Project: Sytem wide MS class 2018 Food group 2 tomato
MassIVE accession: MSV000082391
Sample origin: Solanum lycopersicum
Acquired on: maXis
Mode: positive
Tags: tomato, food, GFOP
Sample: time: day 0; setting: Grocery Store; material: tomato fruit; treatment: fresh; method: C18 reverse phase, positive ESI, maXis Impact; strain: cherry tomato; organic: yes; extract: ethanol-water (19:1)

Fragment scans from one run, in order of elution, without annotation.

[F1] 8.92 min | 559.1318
559.133 100
357.064 4
356.073 3
355.077 3
287.005 3

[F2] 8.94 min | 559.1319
559.133 100
559.425 6

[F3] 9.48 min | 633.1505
633.151 100

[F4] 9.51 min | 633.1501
633.148 100
357.068 3
299.065 3
300.061 2
355.068 1

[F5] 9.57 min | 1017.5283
959.571 100
960.573 51
961.573 15
681.340 5
962.583 3

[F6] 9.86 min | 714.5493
262.254 100
263.254 33
516.480 31
712.466 27
575.500 19
712.966 17
534.487 16
517.479 15
280.270 15
504.473 10
535.493 8
233.225 8
696.539 8
245.224 7
250.257 7
576.495 7
264.260 7
518.494 6
272.256 5
273.263 5

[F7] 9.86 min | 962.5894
962.591 100
681.344 10
683.354 9
736.533 5
737.542 4

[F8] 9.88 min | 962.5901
962.589 100
683.358 7
736.537 7
681.345 5
737.531 3
682.358 3
684.354 2
799.530 1

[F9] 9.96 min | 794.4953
736.533 100
737.536 49
738.541 10

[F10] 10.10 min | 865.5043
797.517 100
798.523 57
799.526 11
519.293 9
819.503 3
520.300 3
800.534 2

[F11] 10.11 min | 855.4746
797.518 100
798.519 53
799.523 10
519.294 9
520.303 2

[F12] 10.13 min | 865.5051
797.517 100
798.522 53
799.524 14
519.295 11
559.286 4
800.536 4
819.504 3
820.492 2

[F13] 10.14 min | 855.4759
797.518 100
798.521 67
799.522 16
519.291 9
800.519 4
520.291 4

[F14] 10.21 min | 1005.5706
937.587 100
938.589 50
939.588 12
940.601 5
66.896 2

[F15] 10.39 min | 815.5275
815.526 100
377.266 9
342.771 4

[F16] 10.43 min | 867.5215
799.532 100
800.536 50
801.543 14
521.307 5
559.282 3
519.303 3
522.316 3
821.510 3
638.487 2
799.641 2

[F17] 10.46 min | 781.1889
781.187 100
184.072 16
779.552 2
337.277 2
335.258 2
299.053 2
355.065 2
216.921 2

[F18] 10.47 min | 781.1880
781.188 100
184.073 8
778.541 1
356.075 1
216.923 1
317.872 1
185.074 1
355.075 1

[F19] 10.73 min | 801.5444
801.549 100
521.310 12
522.317 5

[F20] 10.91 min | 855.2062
855.205 100
355.073 3
285.009 2
357.065 2
299.063 2
226.948 2
317.878 2
356.067 1
373.110 1
264.855 1

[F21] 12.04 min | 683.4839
615.497 100
616.503 39
617.501 11
195.974 5
90.979 4
216.927 4
317.881 4
615.435 4
295.897 3

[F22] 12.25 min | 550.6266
550.629 100
298.350 5

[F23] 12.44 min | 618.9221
540.009 100
615.574 50
616.580 37
475.990 25
558.009 23
263.961 23
368.953 18

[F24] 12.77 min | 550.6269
550.627 100
152.967 5
298.347 5

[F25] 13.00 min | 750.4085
709.380 100
710.385 61
711.379 58
712.386 19
226.951 13
317.883 7
158.965 5
747.469 5
368.950 5
148.995 5
695.349 5
